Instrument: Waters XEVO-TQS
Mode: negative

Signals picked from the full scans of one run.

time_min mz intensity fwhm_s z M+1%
4.26 150.637 5.1e6 34 - -
4.26 140.521 4.4e6 42 - -
4.26 150.573 4.2e6 29 - -
4.26 201.086 2.9e6 26 - -
4.26 200.765 2.8e6 16 - -
4.26 201.278 2.4e6 32 - -
4.26 200.958 2.2e6 29 - -
4.26 60.107 2.1e6 42 - -
4.26 399.027 2.1e6 24 - -
4.26 89.046 1.8e6 32 - -
4.26 201.214 1.8e6 37 - -
4.26 201.342 1.7e6 34 - -
4.26 179.575 1.6e6 29 - -
4.26 221.124 9.9e5 21 - -
4.30 451.134 1.2e7 11 - -
4.30 450.237 1.2e7 11 - -
4.30 451.198 1.1e7 21 - -
4.30 158.896 7.9e6 11 - -
4.30 451.262 7.8e6 21 - -
4.30 158.960 5.6e6 18 - -
4.30 159.024 4.9e6 13 - -
4.30 254.606 4.7e6 11 - -
4.30 158.575 4.6e6 13 - -
4.30 158.639 4.3e6 8 - -
4.30 159.088 4.0e6 13 - -
4.30 451.454 3.7e6 13 - -
4.30 158.832 3.5e6 8 - -
4.30 159.216 2.8e6 18 - -
4.30 158.703 2.2e6 21 - -
4.30 632.540 1.8e6 32 - -
4.30 281.109 1.8e6 29 - -
4.35 298.714 3.0e6 13 - -
4.35 179.511 3.0e6 29 - -
4.35 180.023 2.5e6 18 - -
4.35 118.817 2.1e6 18 - -
4.35 298.906 2.1e6 24 - -
4.35 89.110 1.8e6 53 - -
4.35 299.034 1.7e6 34 - -
4.35 89.174 1.7e6 34 - -
4.35 89.238 1.5e6 34 - -
4.35 88.598 1.5e6 29 - -
4.35 298.650 1.5e6 37 - -
4.35 119.201 1.4e6 32 - -
4.35 137.192 1.3e6 42 - -
4.39 217.859 2.5e6 16 - -
4.39 217.731 2.4e6 24 - -
4.39 217.475 2.3e6 29 - -
4.39 125.668 2.1e6 24 - -
4.39 88.982 2.0e6 18 - -
4.39 200.637 1.7e6 34 - -
4.39 88.918 1.7e6 42 - -
4.39 136.680 1.7e6 24 - -
4.39 175.029 1.5e6 45 - -
4.39 232.135 1.3e6 24 - -
4.44 201.022 2.5e6 29 - -
4.44 125.860 2.1e6 42 - -
4.44 232.775 1.8e6 29 - -
4.44 233.096 1.7e6 34 - -
4.44 125.732 1.5e6 21 - -
4.44 124.195 1.3e6 21 - -
4.44 221.060 8.6e5 16 - -
4.48 216.450 7.7e6 37 - -
4.48 252.813 2.9e6 16 - -
4.48 123.811 1.9e6 58 - -
4.48 172.660 1.7e6 8 - -
4.48 137.128 1.6e6 34 - -
4.48 126.180 1.5e6 18 - -
4.48 147.244 1.2e6 21 - -
4.48 477.763 1.2e6 18 - -
4.48 132.966 9.3e5 18 - -
4.52 217.283 8.3e6 37 - -
4.52 61.771 6.4e6 24 - -
4.52 115.168 3.5e6 32 - -
4.52 217.411 3.2e6 32 - -
4.52 114.592 3.1e6 97 - -
4.52 124.003 2.3e6 45 - -
4.52 232.967 1.9e6 24 - -
4.52 200.573 1.9e6 24 - -
4.52 171.828 1.5e6 21 - -
4.52 147.179 1.4e6 18 - -
4.52 125.540 1.4e6 47 - -
4.52 499.015 1.3e6 18 - -
4.52 59.914 1.0e6 18 - -
4.57 62.219 5.8e6 21 - -
4.57 62.027 5.7e6 21 - -
4.57 61.515 4.0e6 21 - -
4.57 232.839 2.4e6 24 - -
4.57 256.270 1.5e6 21 - -
4.57 217.603 1.4e6 29 - -
4.57 399.091 1.4e6 63 - -
4.57 88.854 1.3e6 24 - -
4.57 59.658 1.3e6 26 - -
4.57 479.299 1.2e6 26 - -
4.57 175.093 1.0e6 16 - -
4.57 119.137 1.0e6 24 - -
4.57 172.788 9.6e5 16 - -
4.57 478.979 6.7e5 16 - -
4.61 61.899 6.8e6 18 - -
4.61 217.347 6.3e6 40 - -
4.61 62.091 6.1e6 18 - -
4.61 61.579 5.7e6 21 - -
4.61 61.707 5.4e6 21 - -
4.61 210.817 3.9e6 16 - -
4.61 114.848 3.7e6 21 - -
4.61 116.640 3.3e6 16 - -
4.61 211.585 2.2e6 16 - -
4.61 123.683 2.2e6 34 - -
4.61 116.769 2.1e6 18 - -
4.61 174.837 2.0e6 45 - -
4.61 146.859 1.7e6 21 - -
4.61 218.051 1.5e6 16 - -
4.61 146.731 1.4e6 21 - -
4.61 146.539 1.3e6 18 - -
4.61 116.384 1.3e6 18 - -
4.61 218.115 1.2e6 18 - -
4.61 398.707 1.1e6 29 - -
4.61 146.475 1.0e6 21 - -
4.66 211.201 6.0e6 13 - -
4.66 210.753 5.7e6 21 - -
4.66 210.625 5.7e6 13 - -
4.66 62.155 5.0e6 21 - -
4.66 210.689 4.1e6 16 - -
4.66 126.052 3.4e6 11 - -
4.66 62.283 3.1e6 18 - -
4.66 172.852 2.2e6 53 - -
4.66 146.987 2.1e6 16 - -
4.66 211.713 2.1e6 13 - -
4.66 124.131 2.0e6 47 - -
4.66 211.521 2.0e6 16 - -
4.66 233.288 1.9e6 16 - -
4.66 126.116 1.8e6 18 - -
4.66 298.970 1.8e6 32 - -
4.66 217.667 1.6e6 29 - -
4.66 216.322 1.6e6 13 - -
4.66 117.281 1.5e6 24 - -
4.66 172.596 1.4e6 18 - -
4.66 477.699 1.4e6 21 - -
4.66 211.841 1.3e6 21 - -
4.66 123.363 1.2e6 18 - -
4.66 171.764 1.0e6 21 - -
4.66 232.583 8.9e5 26 - -
4.70 210.945 7.6e6 13 - -
4.70 210.881 7.3e6 13 - -
4.70 211.137 7.2e6 11 - -
4.70 114.784 4.3e6 42 - -
4.70 116.897 3.2e6 34 - -
4.70 200.894 2.4e6 40 - -
4.70 211.649 2.2e6 13 - -
4.70 211.329 2.2e6 16 - -
4.70 123.491 1.9e6 50 - -
4.70 211.393 1.8e6 16 - -
4.70 170.932 1.6e6 18 - -
4.70 174.773 1.4e6 34 - -
4.70 172.724 1.2e6 18 - -
4.70 198.077 1.2e6 11 - -
4.70 94.744 1.1e6 18 - -
4.83 141.674 1.2e7 21 - -
4.83 304.284 1.2e7 16 - -
4.83 306.396 1.1e7 16 - -
4.83 141.738 1.1e7 21 - -
4.83 142.250 9.8e6 21 - -
4.83 306.460 8.6e6 16 - -
4.83 389.297 7.7e6 16 - -
4.83 306.588 6.5e6 13 - -
4.83 468.161 6.0e6 13 - -
4.83 224.069 4.7e6 18 - -
4.83 223.493 4.6e6 18 - -
4.83 142.826 3.5e6 13 - -
4.88 141.802 1.1e7 18 - -
4.88 388.720 1.1e7 16 - -
4.88 141.866 1.1e7 26 - -
4.88 471.234 1.1e7 16 - -
4.88 388.912 1.0e7 16 - -
4.88 389.169 1.0e7 16 - -
4.88 388.848 9.9e6 16 - -
4.88 553.296 9.6e6 13 - -
4.88 389.233 9.4e6 13 - -
4.88 471.170 9.4e6 13 - -
4.88 141.610 8.8e6 18 - -
4.88 471.298 6.8e6 13 - -
4.88 471.362 6.8e6 13 - -
4.88 306.844 6.5e6 18 - -
4.88 306.972 6.3e6 13 - -
4.88 306.524 6.1e6 13 - -
4.88 306.908 5.5e6 13 - -
4.88 307.164 5.2e6 11 - -
4.88 224.005 5.0e6 13 - -
4.88 553.552 3.9e6 11 - -
4.88 635.548 3.9e6 13 - -
4.88 142.378 3.9e6 13 - -
4.88 224.197 3.5e6 13 - -
4.92 471.106 1.2e7 13 - -
4.92 798.959 1.1e7 11 - -
4.92 388.656 1.1e7 13 - -
4.92 222.404 1.1e7 16 - -
4.92 799.151 1.1e7 11 - -
4.92 798.895 1.1e7 11 - -
4.92 223.429 9.6e6 16 - -
4.92 389.104 9.6e6 16 - -
4.92 223.941 5.7e6 18 - -
4.92 307.100 5.5e6 13 - -
4.92 306.780 4.7e6 11 - -
4.92 223.877 3.6e6 11 - -
4.96 141.545 7.0e6 18 - -
4.96 635.484 4.4e6 24 - -
4.96 838.195 4.2e6 11 - -
4.96 223.749 3.8e6 11 - -
5.01 738.729 1.2e7 13 - -
5.01 739.049 1.1e7 18 - -
5.01 820.529 1.1e7 11 - -
5.01 820.401 1.1e7 13 - -
5.01 738.857 1.1e7 13 - -
5.01 820.721 1.1e7 16 - -
5.01 738.921 1.1e7 13 - -
5.01 738.345 1.0e7 13 - -
5.01 739.113 1.0e7 18 - -
5.01 738.793 9.8e6 16 - -
5.01 820.465 9.8e6 11 - -
5.01 738.665 9.6e6 13 - -
5.01 738.473 9.2e6 13 - -
5.01 820.785 9.2e6 13 - -
5.01 738.985 9.1e6 13 - -
5.01 821.105 9.1e6 11 - -
5.01 656.863 8.8e6 13 - -
5.01 738.537 8.7e6 13 - -
5.01 820.273 8.7e6 16 - -
5.01 820.593 8.6e6 16 - -
5.01 820.849 8.5e6 13 - -
5.01 820.337 8.4e6 26 - -
5.01 738.409 8.1e6 18 - -
5.01 574.867 7.9e6 16 - -
5.01 738.217 7.7e6 13 - -
5.01 574.547 7.6e6 21 - -
5.01 344.934 7.2e6 13 - -
5.01 739.177 7.2e6 13 - -
5.01 574.675 7.1e6 21 - -
5.01 738.281 7.0e6 16 - -
5.01 820.209 6.4e6 21 - -
5.01 574.803 6.4e6 21 - -
5.01 574.739 6.2e6 24 - -
5.01 575.059 6.0e6 13 - -
5.01 574.419 5.9e6 24 - -
5.01 739.305 5.7e6 21 - -
5.01 344.614 5.6e6 24 - -
5.01 821.233 5.3e6 21 - -
5.01 574.355 5.1e6 24 - -
5.01 821.297 5.0e6 18 - -
5.01 427.001 5.0e6 13 - -
5.01 574.611 4.9e6 24 - -
5.01 738.153 4.6e6 13 - -
5.01 492.678 4.4e6 26 - -
5.01 426.681 4.4e6 24 - -
5.01 426.873 4.4e6 13 - -
5.01 426.553 4.3e6 11 - -
5.01 820.145 4.2e6 21 - -
5.01 344.422 4.2e6 13 - -
5.01 508.424 4.2e6 16 - -
5.01 427.129 3.6e6 16 - -
5.01 492.870 3.5e6 16 - -
5.01 426.937 3.4e6 16 - -
5.01 410.677 3.4e6 16 - -
5.01 508.552 3.3e6 11 - -
5.01 492.614 3.2e6 16 - -
5.05 656.543 8.3e6 13 - -
5.05 657.119 8.0e6 24 - -
5.05 656.415 7.5e6 24 - -
5.05 656.991 7.4e6 16 - -
5.05 656.735 6.9e6 18 - -
5.05 656.479 6.6e6 24 - -
5.05 574.931 6.3e6 24 - -
5.05 574.483 5.9e6 16 - -
5.05 656.287 5.2e6 13 - -
5.05 426.617 5.2e6 16 - -
5.05 492.806 5.0e6 16 - -
5.05 344.870 5.0e6 18 - -
5.05 508.808 4.8e6 21 - -
5.05 344.998 4.7e6 26 - -
5.05 344.742 4.7e6 16 - -
5.05 345.062 4.5e6 21 - -
5.05 657.183 4.4e6 11 - -
5.05 492.486 4.4e6 13 - -
5.05 508.744 4.3e6 29 - -
5.05 657.247 4.2e6 11 - -
5.05 344.550 4.1e6 11 - -
5.05 426.489 4.1e6 13 - -
5.05 345.126 4.0e6 16 - -
5.05 427.193 3.8e6 11 - -
5.05 492.998 3.8e6 13 - -
5.05 410.741 3.7e6 13 - -
5.05 410.805 3.6e6 16 - -
5.05 426.425 3.5e6 16 - -
5.05 508.680 3.4e6 24 - -
5.05 410.997 3.4e6 24 - -
5.05 410.485 3.4e6 13 - -
5.05 492.934 3.0e6 16 - -
5.05 410.933 3.0e6 16 - -
5.09 410.869 3.0e6 16 - -
5.18 119.201 3.9e6 8 - -
5.18 118.817 3.3e6 8 - -
5.18 118.753 3.3e6 16 - -
5.18 118.945 3.3e6 13 - -
5.18 151.213 3.3e6 34 - -
5.18 220.804 3.2e6 11 - -
5.18 179.447 3.0e6 18 - -
5.18 298.970 2.4e6 16 - -
5.18 328.738 1.8e6 16 - -
5.18 118.881 1.8e6 11 - -
5.23 178.934 1.0e7 42 - -
5.23 216.642 7.6e6 74 - -
5.23 179.062 7.3e6 76 - -
5.23 179.254 7.3e6 63 - -
5.23 178.742 7.0e6 47 - -
5.23 178.550 6.5e6 37 - -
5.23 179.318 6.1e6 37 - -
5.23 216.514 4.6e6 63 - -
5.23 283.030 3.4e6 40 - -
5.23 151.021 2.5e6 47 - -
5.23 150.573 2.4e6 34 - -
5.23 179.959 1.5e6 26 - -
5.27 178.806 8.9e6 45 - -
5.27 178.678 7.1e6 47 - -
5.27 150.765 3.0e6 37 - -
5.27 150.957 2.9e6 50 - -
5.27 151.149 2.7e6 40 - -
5.27 179.767 1.5e6 16 - -
5.27 200.958 1.4e6 18 - -
5.27 123.747 1.4e6 92 - -
5.31 179.190 1.1e7 45 - -
5.31 178.998 9.3e6 63 - -
5.31 178.614 5.3e6 61 - -
5.31 146.923 3.5e6 8 - -
5.31 146.859 3.0e6 11 - -
5.31 478.019 2.4e6 26 - -
5.31 146.731 2.2e6 18 - -
5.31 124.003 2.2e6 18 - -
5.31 146.667 2.1e6 40 - -
5.31 450.814 1.9e6 26 - -
5.31 158.639 1.1e6 13 - -
5.36 216.578 6.7e6 74 - -
5.36 179.382 3.4e6 42 - -
5.36 450.237 3.3e6 37 - -
5.36 450.045 3.0e6 29 - -
5.36 151.341 1.8e6 26 - -
5.36 246.732 1.4e6 26 - -
5.36 299.226 1.3e6 42 - -
5.36 146.475 8.9e5 26 - -
5.40 178.870 1.2e7 24 - -
5.40 179.126 8.3e6 50 - -
5.40 450.109 3.9e6 34 - -
5.40 216.450 3.8e6 82 - -
5.40 450.173 3.0e6 50 - -
5.40 151.085 2.9e6 74 - -
5.40 178.422 2.8e6 18 - -
5.40 151.277 1.9e6 45 - -
5.40 172.916 1.9e6 26 - -
5.40 477.763 1.6e6 21 - -
5.40 123.939 1.6e6 42 - -
5.40 196.924 1.4e6 29 - -
5.40 450.942 1.3e6 16 - -
5.40 298.778 1.3e6 16 - -
5.40 246.924 1.3e6 16 - -
5.40 136.744 1.2e6 16 - -
5.40 60.043 1.0e6 63 - -
5.40 256.334 7.7e5 47 - -
5.45 216.963 9.4e6 79 - -
5.45 217.155 6.8e6 71 - -
5.45 254.990 4.8e6 58 - -
5.45 178.486 4.2e6 21 - -
5.45 283.158 3.0e6 105 - -
5.45 449.981 3.0e6 21 - -
5.45 137.064 1.8e6 47 - -
5.45 123.619 1.6e6 32 - -
5.45 478.659 1.5e6 24 - -
5.45 479.043 1.4e6 26 - -
5.45 449.661 1.3e6 34 - -
5.45 180.215 1.2e6 32 - -
5.45 283.670 1.2e6 18 - -
5.45 450.878 9.5e5 18 - -
5.45 157.039 9.2e5 24 - -
5.49 217.411 2.6e6 34 - -
5.49 478.403 2.4e6 53 - -
5.49 477.827 2.2e6 16 - -
5.49 283.606 2.1e6 26 - -
5.49 136.936 1.8e6 105 - -
5.49 123.683 1.7e6 37 - -
5.49 125.924 1.7e6 42 - -
5.49 217.475 1.5e6 18 - -
5.49 498.375 1.5e6 11 - -
5.49 498.567 1.2e6 13 - -
5.49 158.960 1.2e6 11 - -
5.49 298.522 1.1e6 26 - -
5.49 198.781 7.8e5 16 - -
5.53 217.347 3.5e6 55 - -
5.53 283.478 2.5e6 45 - -
5.53 146.603 1.8e6 53 - -
5.53 186.873 1.3e6 24 - -
5.53 399.283 1.2e6 16 - -
5.53 196.796 1.1e6 18 - -
5.53 498.951 1.1e6 42 - -
5.58 216.771 9.3e6 50 - -
